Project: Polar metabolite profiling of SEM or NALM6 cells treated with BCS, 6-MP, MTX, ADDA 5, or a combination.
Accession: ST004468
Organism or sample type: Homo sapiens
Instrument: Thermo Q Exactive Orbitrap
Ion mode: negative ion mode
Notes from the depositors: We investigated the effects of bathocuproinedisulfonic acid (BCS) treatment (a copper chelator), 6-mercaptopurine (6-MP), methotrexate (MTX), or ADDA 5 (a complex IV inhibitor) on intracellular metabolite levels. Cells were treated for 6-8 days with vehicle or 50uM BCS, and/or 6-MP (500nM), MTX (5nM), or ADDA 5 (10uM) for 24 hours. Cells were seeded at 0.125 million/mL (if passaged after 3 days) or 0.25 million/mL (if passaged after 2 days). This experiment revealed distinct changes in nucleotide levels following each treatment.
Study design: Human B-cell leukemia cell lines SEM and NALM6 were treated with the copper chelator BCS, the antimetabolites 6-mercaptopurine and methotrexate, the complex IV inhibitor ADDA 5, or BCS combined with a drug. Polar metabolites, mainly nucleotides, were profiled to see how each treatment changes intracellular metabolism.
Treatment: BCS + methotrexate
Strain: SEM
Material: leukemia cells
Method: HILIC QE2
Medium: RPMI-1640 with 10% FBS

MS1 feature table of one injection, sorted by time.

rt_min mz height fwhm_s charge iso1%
8.32 299.062 7.0e5 10 - -
8.32 459.045 5.6e5 8 1 10
8.32 487.040 5.6e5 9 - -
8.32 264.061 3.7e5 7 - -
8.32 101.005 3.2e5 9 - -
8.32 102.976 3.0e5 9 - -
8.32 342.980 2.6e5 6 - -
8.32 307.030 2.3e5 15 - -
8.32 72.993 1.9e5 7 - -
8.32 354.057 1.4e5 6 - -
8.34 89.024 1.9e6 15 - -
8.34 291.083 1.7e6 16 1 15
8.34 341.975 4.8e5 26 - -
8.34 271.067 4.1e5 9 - -
8.34 318.987 3.1e5 4 - -
8.34 153.020 2.3e5 10 - -
8.34 391.001 2.2e5 9 - -
8.34 74.025 2.2e5 6 - -
8.34 329.063 1.6e5 6 - -
8.36 488.042 1.5e5 10 - -
8.36 461.105 2.6e5 12 - -
8.36 394.009 1.6e5 5 - -
8.36 231.071 1.4e5 4 - -
8.39 160.993 1.9e6 16 - -
8.39 154.016 6.9e5 87 - -
8.39 273.073 6.3e5 16 - -
8.39 163.052 4.3e5 13 - -
8.39 215.068 3.7e5 15 - -
8.39 356.110 3.5e5 20 - -
8.39 665.122 2.3e5 9 - -
8.39 130.982 2.3e5 9 - -
8.39 285.073 2.0e5 13 - -
8.39 322.998 1.9e5 6 - -
8.39 255.062 1.9e5 13 - -
8.39 377.053 1.8e5 12 - -
8.39 192.989 1.8e5 6 - -
8.39 284.041 1.4e5 7 - -
8.41 165.068 1.0e6 15 - -
8.41 263.041 6.1e5 12 1 17
8.41 134.991 5.7e5 6 - -
8.41 189.041 4.4e5 19 - -
8.41 183.078 3.9e5 12 - -
8.41 350.054 3.4e5 11 - -
8.41 241.047 3.4e5 7 - -
8.41 185.010 3.2e5 18 - -
8.41 135.058 3.2e5 13 - -
8.41 276.987 2.9e5 3 - -
8.41 249.042 2.5e5 10 - -
8.41 379.024 1.9e5 6 - -
8.41 81.046 1.8e5 6 - -
8.41 126.021 1.7e5 6 - -
8.41 354.068 1.5e5 4 - -
8.41 228.000 1.5e5 6 - -
8.44 281.051 2.2e6 6 - -
8.44 311.062 3.0e5 7 - -
8.44 199.037 2.8e5 6 - -
8.44 330.047 2.8e5 13 - -
8.44 285.049 2.4e5 10 - -
8.44 310.998 2.0e5 10 - -
8.44 210.983 2.0e5 9 - -
8.44 337.089 1.9e5 16 - -
8.44 114.021 1.5e5 12 - -
8.44 539.100 1.4e5 7 - -
8.46 174.042 1.5e6 22 - -
8.46 262.056 1.2e6 9 - -
8.46 348.057 1.1e6 13 1 19
8.46 353.054 1.1e6 10 1 11
8.46 286.057 7.6e5 10 1 11
8.46 334.059 7.1e5 9 - -
8.46 200.021 4.9e5 23 - -
8.46 335.062 3.3e5 6 - -
8.46 128.000 2.7e5 16 - -
8.46 352.069 2.7e5 12 - -
8.46 364.069 2.2e5 7 - -
8.46 322.047 2.2e5 7 - -
8.46 116.984 2.0e5 10 - -
8.46 352.057 2.0e5 12 - -
8.46 469.029 1.9e5 7 - -
8.46 136.005 1.9e5 7 - -
8.46 378.049 1.8e5 17 - -
8.46 216.052 1.7e5 9 - -
8.46 192.041 1.6e5 7 - -
8.46 272.089 1.6e5 4 - -
8.46 291.009 1.5e5 12 - -
8.46 343.050 1.4e5 12 - -
8.48 230.067 7.6e5 16 - -
8.48 381.048 6.9e5 9 1 16
8.48 333.063 2.6e5 9 - -
8.49 316.068 1.7e6 12 1 12
8.49 156.031 4.2e5 10 - -
8.49 259.057 4.1e5 12 - -
8.49 98.967 3.0e5 12 - -
8.49 304.068 2.6e5 23 - -
8.49 347.062 2.6e5 13 - -
8.49 189.005 2.5e5 6 - -
8.49 305.032 2.5e5 7 - -
8.49 380.052 2.4e5 9 - -
8.49 407.064 2.1e5 10 - -
8.49 290.069 2.0e5 7 - -
8.49 404.045 2.0e5 13 - -
